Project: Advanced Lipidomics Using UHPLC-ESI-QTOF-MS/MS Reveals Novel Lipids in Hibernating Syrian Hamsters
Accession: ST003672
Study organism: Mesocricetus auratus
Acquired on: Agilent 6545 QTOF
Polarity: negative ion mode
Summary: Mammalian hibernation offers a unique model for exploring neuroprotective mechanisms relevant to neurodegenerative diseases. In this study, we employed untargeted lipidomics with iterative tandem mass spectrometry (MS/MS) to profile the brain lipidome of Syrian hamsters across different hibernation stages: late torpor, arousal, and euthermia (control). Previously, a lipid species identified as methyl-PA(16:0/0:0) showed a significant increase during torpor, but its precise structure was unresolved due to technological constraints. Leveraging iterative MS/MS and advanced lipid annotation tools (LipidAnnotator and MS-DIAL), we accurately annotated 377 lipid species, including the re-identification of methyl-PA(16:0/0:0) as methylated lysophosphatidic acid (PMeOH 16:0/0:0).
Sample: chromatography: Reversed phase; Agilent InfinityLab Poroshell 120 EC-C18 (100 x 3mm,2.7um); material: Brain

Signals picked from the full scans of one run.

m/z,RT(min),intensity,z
396.3163,7.49,4.5e2,-
797.5325,7.51,1.7e3,1
687.4956,7.51,7.2e2,-
816.5542,7.51,6.5e2,-
869.5996,7.53,1.1e3,1
1036.5672,7.53,8.6e2,1
719.5446,7.53,8.1e2,-
1118.5714,7.53,6.3e2,-
471.2806,7.53,5.5e2,-
898.5569,7.53,5.1e2,-
951.6017,7.53,4.6e2,-
213.1855,7.53,4.4e2,-
954.5648,7.54,2.2e3,1
794.5329,7.54,1.9e3,1
727.4517,7.54,5.4e2,-
394.3168,7.54,4.6e2,-
831.4359,7.54,4.4e2,-
395.3133,7.58,1.5e3,-
111.0040,7.58,1.2e3,-
158.9746,7.58,5.4e2,-
185.0810,7.58,4.7e2,-
501.4154,7.60,1.5e3,1
131.0342,7.60,7.7e2,-
304.0467,7.60,5.5e2,-
972.5141,7.60,5.5e2,1
393.3174,7.60,4.5e2,-
455.2777,7.60,4.4e2,-
808.5103,7.61,2.0e3,1
844.5096,7.63,3.5e3,1
338.2440,7.63,1.4e3,-
1008.5150,7.63,6.6e2,-
1090.5187,7.63,4.6e2,-
808.5469,7.65,3.0e3,1
926.5127,7.65,1.5e3,1
890.5121,7.65,8.8e2,1
711.4968,7.66,8.7e2,1
427.0171,7.66,4.4e2,-
292.2013,7.66,4.3e2,-
607.4939,7.68,7.2e2,-
341.2680,7.70,6.5e2,-
784.5923,7.72,1.8e3,1
519.2838,7.72,5.8e2,-
840.6540,7.72,5.1e2,-
178.9442,7.72,4.9e2,-
810.5277,7.73,2.2e3,1
932.5739,7.73,1.3e3,1
810.5862,7.73,7.7e2,1
626.5352,7.73,4.7e2,-
922.5767,7.75,1.1e3,1
1004.5797,7.75,5.5e2,1
914.5130,7.75,4.5e2,-
724.5730,7.75,4.5e2,-
737.5117,7.77,1.2e3,-
269.2118,7.77,8.0e2,-
832.5090,7.77,6.4e2,1
620.5254,7.78,9.1e2,-
743.4835,7.78,4.7e2,-
468.2816,7.80,1.8e3,-
337.2352,7.80,4.6e2,-
958.5881,7.82,8.8e2,1
614.5346,7.82,4.7e2,-
763.5951,7.83,9.1e2,1
121.0293,7.83,7.6e2,-
798.5643,7.83,6.1e2,1
132.9223,7.83,5.3e2,-
517.2975,7.85,7.4e2,-
143.9902,7.85,5.4e2,-
117.0187,7.85,5.0e2,-
887.5622,7.85,4.4e2,-
657.5073,7.87,4.7e2,-
228.9380,7.87,4.5e2,-
80.9169,7.87,4.3e2,-
167.9755,7.89,7.7e2,-
843.5133,7.89,5.4e2,-
325.3103,7.89,4.9e2,-
509.4559,7.89,4.6e2,-
170.8319,7.89,4.3e2,-
226.1636,7.90,5.4e2,-
116.9722,7.90,4.7e2,-
365.2664,7.90,4.5e2,-
582.5092,7.94,1.1e3,1
699.4801,7.94,4.7e2,-
820.5103,7.95,1.8e3,1
981.5826,7.95,7.1e2,-
287.9934,7.95,5.5e2,-
145.0500,7.95,4.5e2,-
851.5023,7.97,3.5e3,1
898.5777,7.97,1.6e3,1
787.4202,7.97,9.7e2,1
1015.5074,7.97,8.5e2,1
902.5122,7.97,7.8e2,1
802.5369,7.97,5.9e2,-
609.2387,7.97,5.0e2,-
80.9631,7.97,4.9e2,-
294.1787,7.97,4.4e2,-
933.5048,7.98,1.7e3,1
801.4891,7.98,1.2e3,1
772.4784,7.98,7.9e2,-
667.5143,7.98,7.2e2,-
750.4906,7.98,6.7e2,-
312.2980,7.98,5.2e2,-
482.2974,7.98,4.9e2,-
1375.9986,7.98,4.7e2,1
877.4992,8.00,5.2e2,-
621.5276,8.00,4.6e2,-
253.2163,8.02,5.5e2,-
760.5928,8.04,4.7e2,-
775.5973,8.05,8.2e2,1
728.5215,8.05,6.1e2,-
225.1604,8.07,2.0e3,-
345.0143,8.07,6.2e2,-
154.9469,8.07,4.6e2,-
916.5777,8.08,9.1e2,1
158.9382,8.08,4.4e2,-
675.4964,8.10,2.0e3,-
145.0500,8.10,4.3e2,-
778.5596,8.13,1.7e3,1
382.3766,8.13,1.2e3,-
942.5879,8.13,5.7e2,1
984.6042,8.13,4.4e2,-
676.4994,8.15,8.9e2,-
180.9393,8.15,5.0e2,-
551.0120,8.15,5.0e2,-
742.5374,8.17,7.9e2,1
306.9952,8.17,5.3e2,-
176.9487,8.17,5.0e2,-
877.5186,8.19,6.8e2,1
469.2948,8.20,7.8e2,-
110.0072,8.20,6.3e2,-
764.5198,8.20,6.2e2,1
299.2578,8.20,5.7e2,-
455.2774,8.20,4.9e2,-
126.0577,8.20,4.6e2,-
168.8355,8.20,4.3e2,-
796.5165,8.22,9.7e2,-
819.5150,8.22,9.2e2,1
715.9723,8.22,8.9e2,-
441.0327,8.22,5.1e2,-
775.5274,8.24,1.2e3,1
101.9667,8.24,1.1e3,-
282.9541,8.24,4.5e2,-
901.5177,8.24,4.3e2,-
761.5393,8.25,1.4e3,1
340.2030,8.25,6.7e2,-
341.2688,8.25,4.3e2,-
481.4256,8.27,1.2e3,-
754.5378,8.29,1.7e3,1
172.8298,8.29,5.3e2,-
608.5248,8.30,1.3e3,1
611.4996,8.30,5.6e2,-
182.9699,8.32,6.3e2,-
934.5885,8.32,5.4e2,-
809.5099,8.32,5.0e2,-
778.5439,8.32,4.7e2,-
865.5177,8.34,1.0e3,1
469.2976,8.34,7.9e2,-
837.5482,8.35,2.6e3,1
783.5145,8.35,1.9e3,1
887.5676,8.35,1.0e3,1
89.0243,8.35,6.1e2,-
551.0102,8.35,4.7e2,-
806.9872,8.35,4.6e2,-
102.9747,8.35,4.6e2,-
947.5196,8.35,4.5e2,-
443.2589,8.37,7.5e2,-
102.9646,8.37,6.4e2,-
519.3479,8.37,5.3e2,-
768.5535,8.39,3.4e3,1
673.4813,8.39,5.4e2,-
968.5838,8.39,4.5e2,-
117.0189,8.39,4.4e2,-
804.5747,8.41,2.7e3,1
861.5940,8.41,9.7e2,-
228.9380,8.41,5.4e2,-
675.0210,8.41,5.1e2,-
79.9648,8.41,5.1e2,-
878.6016,8.42,3.5e3,1
792.5519,8.42,4.9e2,-
913.5785,8.44,5.1e2,-
509.3751,8.46,7.4e2,-
146.9671,8.46,7.4e2,-
482.4281,8.46,5.3e2,-
862.5964,8.46,4.8e2,-
942.0052,8.46,4.8e2,-
287.9931,8.47,4.5e2,-
828.5142,8.49,1.5e3,1
774.5278,8.49,9.4e2,-
365.2668,8.49,6.5e2,-
968.6103,8.49,5.5e2,-
796.5114,8.49,4.3e2,-
521.2743,8.51,9.3e2,-
842.5906,8.51,8.2e2,1
143.9910,8.51,7.4e2,-
776.5233,8.51,6.8e2,-
1006.0088,8.51,5.5e2,-
582.3682,8.51,5.5e2,-
174.9528,8.51,5.4e2,-
185.0812,8.51,5.0e2,-
787.5553,8.53,1.5e3,1
120.0388,8.53,4.9e2,-
